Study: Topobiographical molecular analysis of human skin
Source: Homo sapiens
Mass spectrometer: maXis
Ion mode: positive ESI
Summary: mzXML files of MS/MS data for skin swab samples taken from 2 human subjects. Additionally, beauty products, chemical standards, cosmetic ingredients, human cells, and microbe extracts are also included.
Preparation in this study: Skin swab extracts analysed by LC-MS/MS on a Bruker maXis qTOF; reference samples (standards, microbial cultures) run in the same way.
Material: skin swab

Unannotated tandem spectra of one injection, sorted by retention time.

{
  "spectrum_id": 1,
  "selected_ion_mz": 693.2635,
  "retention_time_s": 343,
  "x": [98.0353, 107.0854, 123.0867, 131.0847, 135.1145, 145.0978, 164.0804, 184.0722, 191.1448, 227.1224, 233.0477, 233.1145, 252.1406, 275.1946, 281.8937, 294.1749, 299.1882, 329.1865, 351.0695, 351.1193, 352.1233, 365.1343, 366.1354, 367.1422, 379.1725, 392.0359, 457.2766, 600.6984],
  "abundance": [4, 4, 3, 6, 3, 6, 8, 3, 3, 3, 4, 3, 4, 3, 3, 3, 4, 4, 3, 83, 20, 100, 29, 4, 4, 4, 6, 4]
}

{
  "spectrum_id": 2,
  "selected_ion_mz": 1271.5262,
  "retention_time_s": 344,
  "x": [147.0803, 195.1200, 209.1296, 299.1712, 469.2664, 576.1096, 649.3345, 650.3483, 791.3672, 851.3738, 911.3973, 912.3997, 971.4221, 1031.4431, 1032.4641, 1091.4705, 1092.4647, 1151.4886, 1152.4933, 1153.4810, 1211.5088, 1212.4917, 1213.5140, 1266.5806, 1267.5729, 1268.5787, 1269.4747, 1271.5277],
  "abundance": [10, 10, 9, 7, 7, 7, 10, 10, 9, 12, 15, 7, 18, 16, 13, 31, 16, 30, 15, 9, 29, 13, 12, 10, 17, 14, 7, 100]
}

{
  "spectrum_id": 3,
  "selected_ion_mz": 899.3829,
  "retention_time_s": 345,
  "x": [91.0547, 105.0701, 137.0977, 145.1003, 155.0836, 167.0791, 183.1196, 211.1499, 235.1436, 236.0988, 236.1477, 272.1655, 277.1904, 278.1955, 337.2187, 338.2236, 351.2597, 397.2350, 398.2360, 398.4866, 539.2566, 588.3230, 630.6051, 730.2389, 818.3891, 878.5589, 887.4027, 899.3911],
  "abundance": [8, 7, 4, 5, 7, 7, 7, 7, 10, 5, 4, 5, 7, 10, 8, 4, 5, 4, 4, 4, 6, 4, 5, 4, 8, 5, 5, 100]
}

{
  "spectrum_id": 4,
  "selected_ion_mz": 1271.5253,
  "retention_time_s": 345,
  "x": [117.0633, 169.1028, 197.1295, 204.0915, 205.0998, 223.1507, 233.1316, 245.1374, 255.1137, 365.1360, 530.3021, 589.3133, 677.3739, 852.4009, 912.4045, 971.4336, 1031.4425, 1032.4525, 1091.4614, 1092.4615, 1093.4724, 1151.4929, 1152.4867, 1211.5001, 1212.5118, 1213.5037, 1267.5693, 1271.5266],
  "abundance": [8, 10, 8, 10, 9, 8, 9, 16, 8, 8, 12, 12, 13, 13, 11, 16, 8, 11, 24, 17, 12, 37, 9, 32, 20, 9, 11, 100]
}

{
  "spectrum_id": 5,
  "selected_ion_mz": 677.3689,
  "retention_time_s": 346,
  "x": [105.0321, 106.0408, 133.1024, 149.0584, 163.0753, 165.0752, 251.1473, 267.1218, 283.1537, 331.2785, 332.0461, 332.2774, 333.2028, 335.2163, 337.1049, 338.1041, 345.1570, 365.1352, 366.1370, 423.2925, 451.3189, 515.3242, 516.3076, 611.7763, 636.1441, 648.7267, 675.4126, 677.3699],
  "abundance": [4, 3, 4, 7, 11, 4, 5, 4, 3, 7, 3, 5, 9, 5, 87, 10, 4, 100, 21, 4, 6, 4, 4, 3, 3, 4, 7, 41]
}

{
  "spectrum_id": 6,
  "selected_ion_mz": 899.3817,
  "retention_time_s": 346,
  "x": [102.0541, 107.0879, 133.0634, 133.1070, 145.1099, 159.1170, 167.0813, 169.0867, 177.0952, 209.1254, 210.1371, 213.1102, 221.1308, 277.1945, 278.2023, 366.1283, 405.7425, 458.2637, 468.7459, 535.3096, 540.2612, 553.3339, 659.2983, 660.2978, 839.3682, 849.3492, 896.4335, 899.3856],
  "abundance": [9, 8, 8, 9, 8, 10, 11, 8, 8, 12, 9, 12, 13, 19, 8, 9, 8, 12, 8, 10, 12, 10, 11, 10, 9, 17, 10, 100]
}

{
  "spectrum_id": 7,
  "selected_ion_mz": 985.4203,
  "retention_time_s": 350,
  "x": [93.0712, 119.0818, 131.0818, 136.0846, 155.0842, 170.1068, 241.1137, 253.1266, 281.1566, 304.2079, 363.2311, 401.2432, 445.2678, 505.2587, 565.2801, 626.2963, 671.4656, 685.3160, 687.3261, 759.1989, 759.4180, 805.3871, 843.4476, 865.3795, 904.4412, 981.5033, 982.5347, 985.4254],
  "abundance": [11, 7, 13, 6, 7, 6, 7, 6, 8, 7, 11, 8, 6, 8, 7, 7, 6, 9, 8, 6, 7, 7, 6, 7, 6, 6, 8, 100]
}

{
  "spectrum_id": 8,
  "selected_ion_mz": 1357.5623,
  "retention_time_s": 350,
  "x": [143.0851, 213.1247, 245.1312, 341.1978, 427.2365, 435.2645, 453.2732, 507.1388, 555.2992, 795.3828, 877.4003, 1057.4548, 1058.4534, 1117.4847, 1118.4861, 1177.4945, 1178.5162, 1237.5233, 1238.5247, 1239.5314, 1297.5348, 1298.5521, 1299.5570, 1352.6027, 1353.6343, 1354.6150, 1354.6624, 1357.5680],
  "abundance": [8, 8, 7, 9, 8, 7, 7, 8, 7, 6, 6, 9, 8, 10, 6, 11, 16, 22, 35, 8, 24, 29, 7, 13, 11, 7, 7, 100]
}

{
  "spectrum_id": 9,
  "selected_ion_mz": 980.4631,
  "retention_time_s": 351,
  "x": [105.0683, 111.0824, 117.0706, 119.0834, 126.1003, 128.0613, 133.0969, 135.0822, 147.1187, 171.1153, 181.0997, 183.1153, 185.1010, 204.0972, 303.2127, 313.2742, 350.2357, 363.2300, 418.2518, 423.2502, 445.2258, 505.2573, 545.3563, 671.4523, 903.4196, 904.4308, 905.4330, 980.4695],
  "abundance": [13, 20, 18, 18, 13, 22, 20, 13, 14, 16, 19, 17, 13, 14, 20, 15, 13, 19, 13, 14, 17, 13, 13, 15, 27, 39, 19, 100]
}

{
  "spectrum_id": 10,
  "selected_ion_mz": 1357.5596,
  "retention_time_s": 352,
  "x": [117.0700, 123.0801, 223.1474, 255.1138, 261.1629, 435.2778, 495.2924, 555.3089, 615.3339, 675.3433, 997.4403, 1057.4709, 1058.4713, 1117.4794, 1177.5040, 1178.5132, 1237.5215, 1238.5261, 1240.5470, 1297.5331, 1298.5548, 1299.5577, 1300.5452, 1353.6067, 1354.6072, 1355.6205, 1355.8037, 1357.5654],
  "abundance": [10, 6, 9, 8, 7, 8, 8, 14, 8, 8, 12, 9, 7, 13, 17, 10, 26, 15, 9, 16, 25, 8, 7, 9, 9, 11, 8, 100]
}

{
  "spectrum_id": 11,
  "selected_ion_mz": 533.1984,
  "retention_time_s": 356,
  "x": [105.0348, 111.0825, 114.1076, 163.0737, 164.0750, 185.1376, 213.1074, 219.0292, 255.0520, 289.1738, 337.1959, 354.1498, 359.0734, 362.1270, 363.1298, 366.1588, 372.2365, 399.1129, 405.0781, 424.2176, 503.1347, 504.1366, 513.2959, 515.3849, 521.1593, 529.9643, 530.4116, 531.3647],
  "abundance": [20, 4, 4, 17, 4, 4, 4, 6, 4, 4, 4, 4, 5, 100, 21, 4, 4, 4, 4, 4, 42, 5, 5, 7, 5, 4, 6, 12]
}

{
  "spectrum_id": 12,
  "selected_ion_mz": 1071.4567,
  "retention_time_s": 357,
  "x": [117.0704, 129.0690, 145.1026, 173.1284, 181.0966, 193.1005, 211.1498, 236.1518, 283.1669, 329.2263, 374.2027, 389.2447, 449.2684, 509.2883, 510.3042, 591.2967, 711.3221, 712.3413, 771.3533, 831.3751, 832.3577, 917.9967, 951.4240, 952.4252, 991.4735, 1011.4355, 1067.5253, 1071.4572],
  "abundance": [7, 9, 9, 10, 10, 10, 8, 8, 8, 10, 7, 15, 20, 9, 7, 7, 12, 10, 7, 14, 8, 7, 15, 10, 9, 8, 11, 100]
}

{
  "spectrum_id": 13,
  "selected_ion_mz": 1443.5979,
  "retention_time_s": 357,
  "x": [131.0870, 137.1349, 187.1474, 221.1662, 245.1561, 295.1505, 338.2186, 427.3227, 509.1510, 696.8578, 1025.4911, 1143.4872, 1144.4989, 1203.5103, 1205.5020, 1263.5577, 1265.5566, 1280.5013, 1323.5476, 1324.5551, 1325.5844, 1383.5850, 1384.5780, 1385.5897, 1439.6407, 1440.6434, 1441.6370, 1443.6060],
  "abundance": [12, 12, 11, 12, 16, 12, 13, 11, 12, 12, 14, 20, 17, 18, 13, 24, 16, 12, 20, 23, 13, 62, 23, 33, 20, 18, 17, 100]
}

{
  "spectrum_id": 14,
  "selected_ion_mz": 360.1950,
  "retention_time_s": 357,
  "x": [105.0330, 106.0342, 163.0750, 164.0787],
  "abundance": [37, 4, 100, 17]
}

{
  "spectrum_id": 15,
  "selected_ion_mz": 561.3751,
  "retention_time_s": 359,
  "x": [113.0924, 126.0644, 147.0826, 149.0974, 197.1111, 227.1238, 267.1149, 277.2132, 287.0844, 292.1696, 307.1600, 326.2063, 351.2146, 388.2343, 399.2644, 419.2359, 492.7491, 496.7934, 518.9907, 543.3837, 545.3439, 552.8665, 553.3643, 555.3373, 558.3362, 559.3135, 559.4672, 561.3757],
  "abundance": [11, 10, 11, 15, 11, 23, 12, 15, 12, 11, 10, 10, 10, 11, 10, 13, 12, 12, 12, 20, 11, 43, 18, 14, 16, 30, 16, 100]
}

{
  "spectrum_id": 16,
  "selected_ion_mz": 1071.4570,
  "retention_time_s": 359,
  "x": [143.0825, 147.1163, 157.0999, 177.0844, 183.1184, 185.0967, 197.1296, 219.1104, 230.1279, 247.1490, 262.1698, 311.2047, 389.2412, 450.2735, 631.3465, 651.3171, 651.7017, 652.8492, 711.3398, 771.3541, 772.3624, 891.4022, 949.3842, 951.4179, 990.4749, 1067.5055, 1068.5442, 1071.4594],
  "abundance": [9, 9, 30, 11, 15, 10, 10, 10, 9, 11, 9, 14, 15, 20, 11, 22, 10, 11, 19, 11, 10, 13, 10, 12, 11, 13, 11, 100]
}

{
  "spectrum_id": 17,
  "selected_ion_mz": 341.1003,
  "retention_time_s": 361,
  "x": [105.0329, 106.0348, 133.1000, 149.0575, 155.1346, 160.9958, 163.0303, 163.0745, 164.0794, 181.0859, 194.1637, 195.1289, 196.1383, 215.0183, 229.1520, 237.2181, 241.8891, 242.1706, 264.0630, 265.2079, 275.1649, 280.2671, 297.1421, 305.2468, 322.1758, 325.2897, 335.1870, 339.1099],
  "abundance": [63, 6, 5, 4, 4, 5, 4, 100, 20, 4, 5, 5, 4, 8, 6, 5, 5, 5, 5, 4, 5, 5, 4, 4, 5, 5, 6, 15]
}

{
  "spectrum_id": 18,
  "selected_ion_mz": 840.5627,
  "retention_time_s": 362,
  "x": [117.0721, 121.0680, 129.0702, 155.1000, 163.1091, 183.0954, 233.1884, 234.1934, 248.1003, 261.0414, 277.2201, 367.1385, 376.1320, 407.2615, 430.2333, 430.2622, 431.2862, 437.1891, 445.1650, 498.1840, 505.7965, 607.4270, 645.8535, 775.4171, 812.9191, 837.8503, 838.5353, 840.5655],
  "abundance": [8, 7, 9, 7, 13, 8, 11, 10, 7, 7, 11, 7, 8, 8, 10, 8, 10, 8, 8, 7, 7, 9, 7, 7, 7, 7, 9, 100]
}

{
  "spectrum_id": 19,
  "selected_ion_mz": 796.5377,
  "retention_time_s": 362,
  "x": [107.0902, 109.0675, 121.0680, 127.0397, 133.0802, 147.0752, 163.0821, 168.1057, 183.1196, 201.1625, 209.1439, 229.1035, 229.1280, 233.1864, 297.1696, 315.1314, 365.1350, 418.2559, 418.9921, 421.3680, 587.2914, 605.2338, 608.2946, 779.5076, 780.5222, 781.5133, 792.4839, 796.5433],
  "abundance": [5, 5, 5, 5, 10, 8, 6, 5, 5, 5, 5, 5, 6, 11, 5, 5, 15, 5, 6, 5, 5, 5, 5, 8, 10, 5, 6, 100]
}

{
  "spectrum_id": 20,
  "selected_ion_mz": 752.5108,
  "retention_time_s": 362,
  "x": [115.0516, 131.0871, 147.0791, 154.0841, 160.9857, 165.0879, 175.0980, 175.1375, 177.1185, 181.1127, 185.0780, 199.0924, 277.2150, 290.1210, 295.1613, 309.2161, 365.1331, 442.2441, 464.3098, 483.1889, 492.9615, 544.2779, 583.2177, 583.3665, 656.3749, 735.4816, 736.4934, 752.5160],
  "abundance": [4, 5, 6, 5, 4, 5, 7, 5, 7, 5, 4, 4, 5, 5, 5, 5, 11, 5, 5, 5, 5, 5, 6, 6, 5, 23, 9, 100]
}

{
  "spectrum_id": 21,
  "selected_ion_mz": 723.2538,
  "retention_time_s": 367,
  "x": [381.1088, 382.1127, 383.1094, 384.1116],
  "abundance": [100, 23, 11, 2]
}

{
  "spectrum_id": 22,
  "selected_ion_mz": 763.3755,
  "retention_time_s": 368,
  "x": [146.9796, 221.0532, 321.1418, 365.1348, 421.2321, 422.2348, 423.2384],
  "abundance": [4, 4, 5, 11, 100, 21, 4]
}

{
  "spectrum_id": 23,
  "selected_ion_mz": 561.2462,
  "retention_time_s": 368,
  "x": [127.0306, 160.9907, 163.0762, 198.9633, 281.0506, 299.0572, 307.2716, 337.1085, 355.1179, 362.1234, 363.1269, 386.0985, 387.6666, 388.1874, 388.6655, 390.1747, 390.6785, 391.1773, 392.1767, 393.6670, 399.1113, 400.1201, 503.1277, 546.3257, 559.1880, 559.3031, 559.3803, 561.2502],
  "abundance": [5, 5, 7, 7, 13, 9, 5, 18, 17, 27, 13, 5, 5, 5, 5, 100, 41, 8, 6, 6, 6, 5, 6, 6, 7, 6, 6, 13]
}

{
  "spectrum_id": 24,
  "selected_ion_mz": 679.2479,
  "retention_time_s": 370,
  "x": [337.1029, 338.1072, 365.1350, 366.1382, 367.1402],
  "abundance": [47, 8, 100, 22, 5]
}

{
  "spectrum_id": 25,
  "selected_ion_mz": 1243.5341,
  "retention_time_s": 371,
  "x": [91.0541, 105.0685, 205.1294, 250.1713, 251.1841, 271.1549, 314.1966, 381.2168, 501.3013, 562.3218, 621.3411, 678.7133, 763.3522, 885.4034, 943.4263, 1003.4710, 1004.4609, 1019.4429, 1063.4835, 1064.4685, 1123.4996, 1124.4929, 1183.5253, 1184.5160, 1185.5029, 1239.5902, 1240.5754, 1243.5372],
  "abundance": [8, 13, 8, 8, 8, 9, 11, 9, 14, 11, 15, 8, 9, 11, 13, 14, 17, 8, 20, 12, 13, 16, 18, 11, 11, 16, 9, 100]
}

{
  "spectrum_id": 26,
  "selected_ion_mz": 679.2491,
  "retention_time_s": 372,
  "x": [337.1029, 337.1978, 338.1068, 339.1059, 365.1354, 366.1377, 367.1410],
  "abundance": [38, 3, 4, 3, 100, 29, 5]
}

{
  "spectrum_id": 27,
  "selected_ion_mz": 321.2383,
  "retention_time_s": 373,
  "x": [93.0703, 106.0325, 116.0611, 133.0978, 135.1168, 167.0709, 171.1402, 175.1482, 179.1466, 199.1653, 211.1642, 221.2317, 245.2265, 263.2365, 264.2504, 273.0714, 279.0568, 281.2545, 297.0584, 301.2205, 303.2285, 304.2317, 319.2101, 319.2989, 321.2394],
  "abundance": [8, 7, 7, 7, 9, 8, 8, 6, 7, 7, 14, 6, 13, 25, 6, 7, 6, 10, 7, 7, 12, 10, 7, 7, 100]
}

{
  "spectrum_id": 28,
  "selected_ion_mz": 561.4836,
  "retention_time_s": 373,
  "x": [95.0853, 105.0685, 121.1019, 123.0447, 131.0836, 135.1157, 136.1227, 149.0640, 149.1392, 175.1137, 186.1315, 201.0186, 227.1280, 261.1051, 272.1686, 295.6942, 329.2549, 360.1383, 411.7230, 433.4012, 524.2399, 525.3381, 526.3925, 529.4283, 543.4793, 545.2631, 559.3233, 561.4844],
  "abundance": [4, 4, 6, 4, 7, 5, 4, 6, 4, 4, 4, 4, 7, 4, 4, 4, 4, 4, 4, 4, 4, 5, 4, 4, 5, 4, 11, 100]
}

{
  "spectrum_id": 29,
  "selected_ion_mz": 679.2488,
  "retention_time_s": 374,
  "x": [105.0704, 337.1031, 338.1067, 365.1351, 366.1393, 367.1373],
  "abundance": [2, 30, 8, 100, 27, 5]
}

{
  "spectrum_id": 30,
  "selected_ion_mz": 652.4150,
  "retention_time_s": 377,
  "x": [99.0754, 104.0702, 109.0114, 109.0996, 133.0888, 142.1647, 149.1368, 165.0955, 184.0702, 185.0643, 190.1291, 197.1193, 201.1088, 213.1478, 215.1669, 255.1389, 277.1934, 323.2650, 337.1029, 338.1112, 345.2084, 371.1613, 372.1708, 466.2608, 547.7542, 635.4417, 650.4274, 652.4161],
  "abundance": [7, 8, 8, 8, 7, 7, 7, 7, 45, 7, 7, 7, 8, 8, 7, 7, 7, 7, 100, 8, 10, 10, 7, 7, 8, 9, 10, 53]
}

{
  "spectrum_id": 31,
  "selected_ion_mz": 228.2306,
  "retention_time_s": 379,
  "x": [95.0854, 97.1025, 100.0753, 108.9989, 118.9488, 125.0953, 127.0755, 128.9450, 134.1065, 137.0510, 145.9299, 149.0348, 149.1271, 155.0553, 159.0692, 163.0760, 163.9429, 171.0999, 180.9762, 181.9483, 185.1019, 186.1044, 186.9552, 194.1026, 198.1201, 209.1508, 212.2402, 228.2304],
  "abundance": [4, 5, 4, 4, 3, 5, 3, 4, 3, 4, 3, 4, 4, 4, 4, 4, 4, 4, 3, 4, 5, 4, 3, 4, 4, 4, 4, 100]
}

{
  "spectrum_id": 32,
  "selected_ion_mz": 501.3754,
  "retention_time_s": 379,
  "x": [107.0844, 111.0823, 125.0924, 165.1287, 166.0907, 171.0995, 181.0939, 199.1344, 210.1156, 217.1516, 219.1719, 221.1454, 227.1263, 228.1287, 245.1360, 261.1086, 277.2166, 281.1664, 313.2740, 314.2741, 423.3248, 424.3290, 440.1522, 463.3363, 467.3519, 483.3645, 484.3669, 499.3033],
  "abundance": [8, 8, 18, 9, 8, 17, 8, 8, 9, 8, 8, 9, 60, 12, 100, 12, 8, 8, 72, 33, 14, 16, 12, 11, 13, 34, 21, 10]
}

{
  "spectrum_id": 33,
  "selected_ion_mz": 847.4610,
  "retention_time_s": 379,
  "x": [109.0259, 127.0388, 201.0890, 227.1308, 228.1227, 243.0827, 245.1362, 313.2784, 365.0992, 365.1333, 405.1369, 406.1375, 429.1713, 430.1771, 483.3725, 484.3686, 497.2989, 501.3745, 502.3800, 591.2243, 592.2276, 659.3547, 685.4120, 686.4201, 843.5798, 844.5241, 845.4965, 847.4642],
  "abundance": [8, 7, 5, 7, 7, 7, 15, 10, 6, 6, 7, 7, 20, 6, 5, 7, 9, 8, 14, 16, 12, 6, 7, 11, 5, 7, 7, 100]
}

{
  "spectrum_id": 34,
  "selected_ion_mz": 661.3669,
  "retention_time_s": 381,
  "x": [125.0953, 133.0816, 184.0719, 227.1268, 245.1397, 262.1957, 276.1980, 313.2718, 319.2197, 337.0994, 337.2356, 353.1960, 362.9606, 365.0598, 365.1343, 365.2003, 366.1383, 367.1862, 453.3460, 473.3408, 483.2061, 483.3575, 504.8130, 505.2955, 622.4169, 626.4180, 640.4161, 659.4229],
  "abundance": [6, 7, 10, 6, 6, 5, 5, 5, 8, 8, 5, 5, 5, 6, 100, 7, 28, 5, 6, 5, 5, 9, 5, 5, 7, 5, 5, 7]
}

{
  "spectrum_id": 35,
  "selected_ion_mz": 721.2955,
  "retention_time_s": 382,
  "x": [107.0874, 113.0586, 125.0886, 135.0798, 163.0724, 177.1156, 178.0921, 221.1247, 237.9259, 247.0834, 268.2111, 289.2545, 292.2054, 307.1845, 325.1945, 343.1524, 365.1367, 366.1340, 379.0872, 379.1510, 380.1535, 381.1620, 381.2114, 462.1700, 524.1214, 666.4213, 705.4863, 719.4494],
  "abundance": [4, 6, 4, 4, 6, 4, 4, 4, 4, 4, 4, 4, 4, 4, 5, 4, 52, 14, 4, 100, 33, 7, 4, 4, 4, 4, 7, 6]
}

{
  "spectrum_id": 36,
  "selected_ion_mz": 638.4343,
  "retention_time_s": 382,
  "x": [124.9965, 133.0839, 133.0991, 143.0859, 184.0720, 189.0651, 201.1242, 277.1834, 295.6804, 296.1626, 298.7411, 309.2123, 312.2156, 313.2384, 323.2042, 337.1054, 365.1392, 395.3729, 415.7181, 416.7524, 451.3072, 459.7156, 499.2003, 537.3302, 604.3826, 619.4235, 635.4454, 638.4391],
  "abundance": [17, 7, 7, 7, 78, 7, 7, 13, 7, 7, 7, 7, 12, 7, 9, 7, 11, 7, 8, 7, 10, 7, 8, 7, 7, 8, 9, 100]
}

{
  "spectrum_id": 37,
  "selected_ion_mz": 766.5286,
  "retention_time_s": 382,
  "x": [91.0559, 95.0466, 129.0959, 147.0464, 154.9910, 157.0970, 163.0709, 175.0959, 183.1140, 205.0838, 227.1219, 244.9567, 247.2019, 249.1534, 291.2292, 353.2300, 375.1992, 389.7205, 419.2303, 423.1995, 424.1883, 547.3063, 555.8240, 577.5893, 720.8720, 750.5095, 763.4371, 766.5302],
  "abundance": [8, 8, 8, 10, 9, 8, 8, 16, 14, 8, 9, 8, 14, 16, 10, 10, 9, 8, 11, 14, 9, 9, 10, 10, 9, 10, 14, 100]
}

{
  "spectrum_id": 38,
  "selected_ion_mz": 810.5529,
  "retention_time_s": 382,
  "x": [103.0559, 118.0766, 149.0566, 149.1305, 169.1227, 178.1124, 184.0730, 195.0594, 209.0834, 247.2063, 259.1303, 273.1896, 277.1603, 279.1996, 299.1811, 323.2007, 412.2393, 443.2455, 480.5133, 527.3123, 535.3641, 548.9133, 581.6003, 705.4804, 729.3890, 793.5392, 794.5219, 810.5553],
  "abundance": [7, 7, 8, 10, 7, 7, 11, 8, 7, 12, 7, 7, 7, 8, 7, 8, 10, 7, 7, 8, 7, 7, 8, 10, 8, 12, 11, 100]
}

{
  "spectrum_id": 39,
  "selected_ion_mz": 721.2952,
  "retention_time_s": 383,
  "x": [133.0870, 135.0793, 145.1009, 149.0945, 157.0023, 159.1244, 177.0906, 191.1071, 219.1749, 247.2074, 314.2776, 335.1905, 365.1352, 366.1395, 367.1450, 379.1501, 380.1533, 381.1084, 413.2007, 415.2319, 425.2126, 461.2558, 546.2336, 705.4700, 706.4775, 707.4760, 718.4987, 719.4436],
  "abundance": [7, 4, 4, 3, 3, 3, 6, 3, 3, 3, 3, 4, 100, 16, 4, 77, 24, 6, 4, 6, 4, 4, 3, 7, 8, 3, 3, 3]
}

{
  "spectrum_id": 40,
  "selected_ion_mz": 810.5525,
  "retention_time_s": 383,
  "x": [95.0486, 107.0792, 108.0568, 117.0699, 131.0824, 135.0795, 165.1210, 169.0907, 207.1389, 221.1513, 247.2045, 261.0380, 291.2339, 315.1982, 351.1700, 365.1281, 366.1431, 415.2385, 419.3215, 441.2731, 561.5854, 604.5977, 628.2753, 692.3146, 729.4026, 793.5303, 794.5237, 810.5561],
  "abundance": [6, 5, 6, 5, 5, 6, 5, 6, 5, 6, 11, 6, 6, 5, 5, 7, 8, 5, 6, 6, 6, 6, 6, 6, 10, 24, 12, 100]
}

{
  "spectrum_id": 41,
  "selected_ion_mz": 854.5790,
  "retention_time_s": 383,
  "x": [102.0560, 109.1048, 111.0781, 113.0565, 119.0464, 119.0876, 121.0622, 133.0831, 137.1301, 147.1188, 150.1071, 189.1079, 207.1045, 245.1417, 247.2066, 271.1266, 374.7180, 379.1560, 432.2147, 477.2764, 490.7918, 544.7570, 621.4072, 819.5414, 837.5478, 852.4899, 852.5506, 854.5840],
  "abundance": [9, 8, 8, 8, 8, 8, 8, 15, 7, 8, 8, 7, 8, 7, 11, 7, 9, 7, 8, 7, 8, 9, 7, 8, 17, 9, 9, 100]
}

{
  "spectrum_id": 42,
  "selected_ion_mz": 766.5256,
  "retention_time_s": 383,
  "x": [95.0525, 107.0863, 121.0629, 147.0850, 149.0947, 163.1090, 199.0895, 199.1793, 246.1998, 247.2035, 248.2098, 305.1738, 309.1844, 331.1891, 382.2369, 487.2369, 550.3116, 590.5939, 655.3765, 672.4037, 749.5051, 750.5125, 753.4175, 762.3239, 763.5759, 764.4348, 764.5107, 766.5322],
  "abundance": [5, 4, 7, 5, 8, 4, 4, 4, 4, 8, 7, 4, 6, 4, 5, 6, 5, 6, 5, 5, 15, 5, 5, 5, 5, 13, 6, 100]
}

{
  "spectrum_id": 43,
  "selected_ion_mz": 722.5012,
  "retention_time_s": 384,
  "x": [87.0469, 93.0665, 117.0648, 121.0641, 151.0781, 171.0647, 177.0890, 177.1145, 221.1298, 227.1259, 247.2030, 291.2307, 293.2173, 365.1349, 366.1381, 379.1508, 380.1528, 381.1070, 381.1582, 429.2439, 535.3272, 669.4324, 687.4359, 705.4795, 706.4798, 719.4916, 720.4384, 722.5028],
  "abundance": [3, 4, 4, 5, 3, 4, 6, 4, 5, 5, 4, 8, 4, 40, 12, 71, 24, 4, 6, 4, 6, 4, 4, 16, 8, 4, 6, 100]
}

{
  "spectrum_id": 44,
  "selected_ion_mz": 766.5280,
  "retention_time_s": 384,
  "x": [133.0863, 145.1025, 153.0959, 163.1460, 195.1205, 199.0931, 220.1236, 227.1279, 235.1282, 247.2041, 265.1615, 275.1252, 281.1764, 291.2309, 335.2584, 359.7195, 362.7197, 403.9100, 421.2371, 425.1880, 618.2444, 666.1751, 685.3790, 749.5054, 750.5055, 763.3348, 764.4484, 766.5289],
  "abundance": [4, 4, 4, 5, 4, 4, 4, 4, 7, 5, 5, 4, 5, 5, 5, 4, 4, 4, 4, 4, 4, 4, 4, 17, 10, 7, 5, 100]
}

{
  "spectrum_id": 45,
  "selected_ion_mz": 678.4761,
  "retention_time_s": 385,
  "x": [105.0318, 107.0854, 115.0630, 119.0833, 121.0643, 133.0880, 149.0921, 184.0726, 225.1458, 231.0972, 247.2041, 255.1562, 335.2554, 337.1026, 338.1039, 353.1986, 365.1355, 366.1389, 367.1410, 379.1528, 379.2849, 452.3329, 597.3193, 661.4532, 662.4583, 663.4598, 676.3748, 678.4782],
  "abundance": [3, 2, 2, 2, 5, 2, 2, 5, 3, 2, 5, 3, 4, 42, 11, 4, 77, 12, 3, 16, 3, 3, 2, 16, 9, 4, 2, 100]
}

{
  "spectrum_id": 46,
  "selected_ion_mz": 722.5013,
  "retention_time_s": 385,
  "x": [98.9884, 121.0636, 125.0000, 133.0847, 141.1118, 169.1201, 179.1036, 184.0731, 223.1367, 243.1678, 247.2038, 279.1897, 363.1440, 365.1335, 366.1389, 373.9450, 379.1519, 380.1543, 381.1005, 381.1496, 544.3211, 691.4572, 705.4819, 706.4772, 718.9360, 719.4435, 720.4437, 722.5038],
  "abundance": [4, 5, 9, 4, 5, 4, 4, 23, 4, 4, 7, 4, 4, 56, 16, 4, 98, 31, 5, 6, 4, 4, 29, 5, 4, 5, 6, 100]
}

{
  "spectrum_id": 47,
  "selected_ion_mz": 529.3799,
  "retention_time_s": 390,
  "x": [125.0954, 133.0849, 177.1104, 300.2104, 309.1006, 309.1880, 339.2860, 428.2538, 436.7706, 451.3658, 475.3414, 493.2906, 494.3042, 495.3401, 497.3499, 498.8601, 508.3784, 509.3360, 509.4019, 511.2853, 519.3672, 520.8738, 521.3674, 526.4295, 527.3669, 527.4362, 527.8779, 529.3776],
  "abundance": [11, 14, 25, 9, 11, 12, 10, 11, 20, 16, 11, 9, 12, 9, 12, 12, 16, 14, 20, 12, 12, 28, 22, 82, 10, 43, 34, 100]
}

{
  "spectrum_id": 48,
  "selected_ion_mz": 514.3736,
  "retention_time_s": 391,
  "x": [97.0986, 107.0853, 133.0857, 177.1114, 227.0590, 232.1228, 245.1381, 255.1389, 268.7095, 322.2435, 323.2579, 339.2887, 345.1825, 345.2416, 414.7669, 453.2719, 484.8463, 493.3556, 497.3496, 505.8652, 506.3611, 506.8620, 508.3407, 511.3524, 512.3289, 512.4114, 512.8246, 514.3751],
  "abundance": [15, 9, 28, 15, 9, 9, 17, 9, 9, 10, 13, 12, 10, 9, 14, 11, 10, 9, 20, 100, 39, 22, 58, 18, 20, 30, 18, 84]
}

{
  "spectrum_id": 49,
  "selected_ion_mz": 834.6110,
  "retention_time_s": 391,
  "x": [93.0742, 119.0854, 121.0614, 135.0780, 136.0845, 157.0671, 184.0736, 186.1342, 190.1181, 315.2899, 369.2348, 381.3939, 397.2252, 423.1489, 447.2182, 491.2984, 503.3354, 513.2726, 547.3168, 627.2939, 692.9790, 699.3157, 817.5870, 818.2499, 818.5931, 830.4794, 832.5981, 834.6143],
  "abundance": [11, 10, 9, 11, 10, 10, 15, 10, 10, 9, 9, 10, 9, 10, 12, 9, 9, 11, 9, 14, 13, 9, 17, 9, 10, 13, 13, 100]
}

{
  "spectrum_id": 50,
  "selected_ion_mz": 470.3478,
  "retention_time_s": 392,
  "x": [102.0640, 133.0859, 144.0793, 177.1129, 243.1506, 261.1054, 261.2082, 271.2706, 315.2888, 333.1933, 362.2219, 362.7280, 371.2355, 373.2155, 439.8351, 451.3564, 452.3626, 461.8372, 461.9434, 462.3381, 462.8351, 463.8954, 464.3149, 464.8180, 468.2967, 468.7324, 468.7923, 470.3502],
  "abundance": [12, 27, 21, 30, 19, 23, 11, 14, 23, 13, 16, 11, 32, 21, 25, 16, 11, 100, 11, 49, 25, 11, 42, 18, 42, 11, 16, 95]
}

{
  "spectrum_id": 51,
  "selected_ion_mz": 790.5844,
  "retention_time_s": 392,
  "x": [93.0665, 107.0823, 130.0033, 133.0838, 145.0833, 148.0849, 192.0996, 211.1034, 233.0688, 239.1541, 243.2297, 262.1505, 276.1351, 316.2968, 439.7657, 461.2599, 490.2324, 521.3485, 626.9353, 630.3099, 632.3880, 671.4398, 737.4861, 766.0168, 773.5654, 774.5549, 779.5129, 790.5922],
  "abundance": [5, 5, 5, 5, 4, 5, 4, 5, 4, 4, 5, 4, 5, 5, 5, 4, 7, 4, 5, 4, 5, 4, 6, 5, 7, 5, 4, 100]
}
